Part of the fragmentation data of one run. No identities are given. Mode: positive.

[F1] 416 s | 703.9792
[133.0857,15]
[155.0693,4]
[173.0805,4]
[177.1097,7]
[243.1245,4]
[283.2622,100]
[284.2672,21]
[285.2679,4]
[287.1530,4]
[305.1520,4]
[309.2744,6]
[311.2922,5]
[312.2943,4]
[327.1999,4]
[675.4660,4]
[694.9579,10]
[695.4555,10]
[695.9659,4]
[697.4346,5]
[697.9447,10]
[701.9476,4]
[703.9720,71]

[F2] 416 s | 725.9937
[133.0840,19]
[177.1137,4]
[239.1455,4]
[239.2309,5]
[255.2275,6]
[283.2621,100]
[284.2647,19]
[285.2651,7]
[311.2933,11]
[349.1828,4]
[437.2328,5]
[481.2635,4]
[675.4468,5]
[716.9678,7]
[717.4724,7]
[717.9691,7]
[719.4520,8]
[719.9503,6]
[725.9858,54]

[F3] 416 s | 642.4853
[111.1140,8]
[133.0856,13]
[155.0687,8]
[177.1101,29]
[220.1203,6]
[221.1355,13]
[243.1197,13]
[255.2305,100]
[256.2357,13]
[283.2625,91]
[284.2655,26]
[287.1439,10]
[309.2793,15]
[327.2008,10]
[538.4274,8]
[625.4506,36]
[626.4583,10]
[627.4583,8]
[631.3887,10]
[631.9064,13]
[639.3729,6]
[642.4772,75]

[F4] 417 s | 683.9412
[133.0841,11]
[227.1262,4]
[255.2307,19]
[283.2609,100]
[284.2648,27]
[285.2676,5]
[311.2934,6]
[312.2943,5]
[481.2607,5]
[581.3201,4]
[672.9476,13]
[673.4483,12]
[673.9439,5]
[675.4246,7]
[675.9279,6]
[681.4558,43]
[681.9568,37]
[683.9330,53]

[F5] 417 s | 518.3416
[117.0916,10]
[132.0659,8]
[133.0850,10]
[213.1328,10]
[233.1825,8]
[239.1550,8]
[240.1575,9]
[281.2416,19]
[283.2621,24]
[321.1703,11]
[332.1707,8]
[383.3289,9]
[421.3498,100]
[422.3508,51]
[423.3464,9]
[438.3735,35]
[439.3804,13]
[482.3724,12]
[488.3204,8]
[498.4998,9]
[498.9970,9]
[516.3481,9]

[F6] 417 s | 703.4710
[111.0438,7]
[133.0862,21]
[137.0564,5]
[149.0928,5]
[177.1109,7]
[283.2610,100]
[284.2673,30]
[311.2963,6]
[365.1352,18]
[551.3105,5]
[664.9138,6]
[673.9145,5]
[694.9648,12]
[695.4629,9]
[695.9413,6]
[696.4593,5]
[697.4348,8]
[698.9896,5]
[700.5832,5]
[701.4362,10]
[701.4892,6]
[703.4710,85]

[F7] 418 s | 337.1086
[291.1896,100]
[318.2499,73]
[319.2864,70]
[322.2917,57]
[335.1325,43]

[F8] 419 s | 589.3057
[142.9361,7]
[157.0858,4]
[221.1358,5]
[237.0675,4]
[239.0884,10]
[245.1250,4]
[265.2570,4]
[280.1396,4]
[283.2599,11]
[284.2641,8]
[287.1461,5]
[422.2332,4]
[441.3196,4]
[469.3447,12]
[485.3294,4]
[485.3597,6]
[546.3549,6]
[551.3624,7]
[586.4308,6]
[587.3035,5]
[587.4311,5]
[589.3000,100]

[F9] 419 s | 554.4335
[133.0855,10]
[160.0197,6]
[169.0466,6]
[177.1120,14]
[178.1142,7]
[183.2047,7]
[255.2295,100]
[256.2343,13]
[267.1676,6]
[267.2716,6]
[282.1271,15]
[282.2651,6]
[283.2665,17]
[311.2918,9]
[320.1786,10]
[370.2774,8]
[393.2326,6]
[401.7826,8]
[421.3839,8]
[521.3293,7]
[537.4000,21]
[538.3895,11]

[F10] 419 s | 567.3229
[117.0896,4]
[177.1126,4]
[186.1605,4]
[211.2111,4]
[214.8809,5]
[222.1367,5]
[239.1481,5]
[253.1369,6]
[315.2963,7]
[327.2012,5]
[371.2301,8]
[458.7815,7]
[466.3776,7]
[467.3803,6]
[482.2460,5]
[487.3589,100]
[488.3636,23]
[489.3735,8]
[553.4306,24]
[554.4365,6]
[557.3368,4]
[565.3723,5]

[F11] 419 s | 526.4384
[133.0841,6]
[155.8473,4]
[177.1122,16]
[183.2070,4]
[186.1225,4]
[201.1730,4]
[221.1327,10]
[227.1608,5]
[239.1499,4]
[271.2597,15]
[309.1894,5]
[315.2871,13]
[316.2906,8]
[327.2012,29]
[421.3456,5]
[443.3275,4]
[465.3731,5]
[509.4026,100]
[510.4052,27]
[511.4123,11]

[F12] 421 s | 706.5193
[107.0465,15]
[117.0894,18]
[121.0635,52]
[133.0840,29]
[149.0951,100]
[207.1383,53]
[265.1790,25]
[283.2623,80]
[311.2939,21]
[365.1307,45]
[366.1401,16]
[375.2105,18]
[381.2650,21]
[481.2600,18]
[608.3807,19]
[689.4795,32]
[696.9569,18]
[697.4365,31]
[697.9310,21]
[698.4360,20]
[703.4294,24]
[703.5016,21]

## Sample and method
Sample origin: Homo sapiens
Mass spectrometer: maXis
Study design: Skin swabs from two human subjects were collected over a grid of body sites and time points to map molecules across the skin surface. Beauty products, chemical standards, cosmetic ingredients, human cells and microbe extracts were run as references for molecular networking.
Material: skin swab
Data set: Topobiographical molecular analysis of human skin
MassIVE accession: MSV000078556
